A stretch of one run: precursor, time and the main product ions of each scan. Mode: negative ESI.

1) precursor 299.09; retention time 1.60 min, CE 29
92.81 [1];
136.81 [100]

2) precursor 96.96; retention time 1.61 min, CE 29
52.66 [4];
96.61 [100]

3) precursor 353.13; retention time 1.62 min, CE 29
179.02 [6];
191.04 [100];
192.00 [2]

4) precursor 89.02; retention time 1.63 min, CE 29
74.87 [1];
88.74 [100]

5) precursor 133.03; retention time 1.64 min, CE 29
114.87 [3];
132.88 [100]

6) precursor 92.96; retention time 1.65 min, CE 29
91.70 [14];
92.77 [100]

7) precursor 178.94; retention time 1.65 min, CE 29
86.82 [4];
88.82 [18];
100.76 [3];
106.79 [5];
112.86 [6];
116.90 [3];
118.81 [18];
124.88 [2];
130.85 [6];
132.97 [13];
134.67 [100];
142.97 [24];
148.77 [6];
149.97 [2];
150.82 [2];
159.03 [4];
160.40 [2];
161.02 [52]

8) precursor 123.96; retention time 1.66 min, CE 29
61.76 [100];
78.22 [1];
79.64 [76];
91.80 [1];
103.79 [2];
104.65 [5];
105.93 [1];
123.71 [12]

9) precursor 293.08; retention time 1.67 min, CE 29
84.77 [1];
88.93 [3];
100.86 [3];
112.85 [6];
114.81 [1];
118.93 [3];
130.90 [100];
131.90 [7];
138.95 [1];
142.86 [2];
160.90 [2];
173.07 [5];
178.91 [2];
202.88 [1];
205.15 [2];
249.17 [2];
275.15 [2]

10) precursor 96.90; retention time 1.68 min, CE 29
52.73 [2];
96.69 [100]

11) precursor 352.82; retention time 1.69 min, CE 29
134.89 [3];
172.91 [1];
179.01 [13];
190.91 [100];
191.91 [2];
292.02 [2];
293.79 [2];
308.01 [5];
309.10 [7];
334.19 [4];
335.31 [3];
336.45 [1];
345.08 [2]

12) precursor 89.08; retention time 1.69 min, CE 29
74.91 [1];
77.88 [1];
88.71 [100]

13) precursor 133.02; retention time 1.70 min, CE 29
114.75 [4];
132.88 [100]

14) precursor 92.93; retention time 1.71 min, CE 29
91.67 [17];
92.75 [100]

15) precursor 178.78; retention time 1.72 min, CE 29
86.89 [5];
88.85 [17];
105.90 [2];
106.71 [2];
112.90 [5];
116.84 [4];
118.89 [15];
124.92 [3];
130.67 [9];
132.85 [9];
134.09 [13];
134.76 [100];
142.94 [30];
148.89 [3];
149.84 [3];
158.98 [5];
160.84 [57];
178.96 [2]

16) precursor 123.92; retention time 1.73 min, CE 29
59.94 [2];
61.67 [100];
79.61 [76];
91.66 [1];
103.94 [3];
104.92 [4];
106.09 [1];
123.85 [12]

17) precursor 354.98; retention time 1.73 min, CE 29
191.93 [1];
311.00 [100]

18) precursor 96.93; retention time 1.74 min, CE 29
52.74 [2];
96.65 [100]

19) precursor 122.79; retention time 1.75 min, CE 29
58.74 [4];
59.80 [4];
77.82 [6];
78.91 [1];
81.87 [1];
84.95 [1];
92.89 [1];
93.80 [4];
94.96 [2];
101.95 [2];
103.91 [6];
104.83 [4];
122.79 [100]

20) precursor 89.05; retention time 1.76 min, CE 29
87.92 [16];
88.70 [100]

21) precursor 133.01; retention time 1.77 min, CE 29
60.96 [1];
87.94 [1];
100.98 [1];
114.88 [3];
115.95 [1];
132.79 [100]

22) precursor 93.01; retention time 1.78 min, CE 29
58.89 [1];
61.94 [1];
72.88 [1];
92.76 [100]

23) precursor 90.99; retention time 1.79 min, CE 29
71.90 [1];
90.82 [100]

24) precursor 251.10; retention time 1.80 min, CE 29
88.78 [1];
96.91 [1];
100.91 [8];
112.83 [6];
142.89 [3];
158.88 [5];
160.80 [100]

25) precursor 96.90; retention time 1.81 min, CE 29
52.75 [3];
96.75 [100]

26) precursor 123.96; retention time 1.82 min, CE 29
61.67 [100];
78.93 [11];
79.71 [62];
91.66 [2];
103.89 [4];
104.93 [5];
105.98 [1];
123.96 [12]

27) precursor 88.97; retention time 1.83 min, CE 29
70.90 [1];
88.71 [100]

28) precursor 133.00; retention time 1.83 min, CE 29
114.83 [4];
132.92 [100]

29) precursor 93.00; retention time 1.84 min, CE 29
60.81 [1];
74.06 [1];
92.78 [100]

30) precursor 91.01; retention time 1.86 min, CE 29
72.89 [1];
90.73 [100]

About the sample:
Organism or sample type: Nicotiana tabacum
Run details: strain: White Burley; method: LC-MS negative ion mode, Thermo LTQ; material: leaf
Project: M-CMV infected Nicotiana tabacum
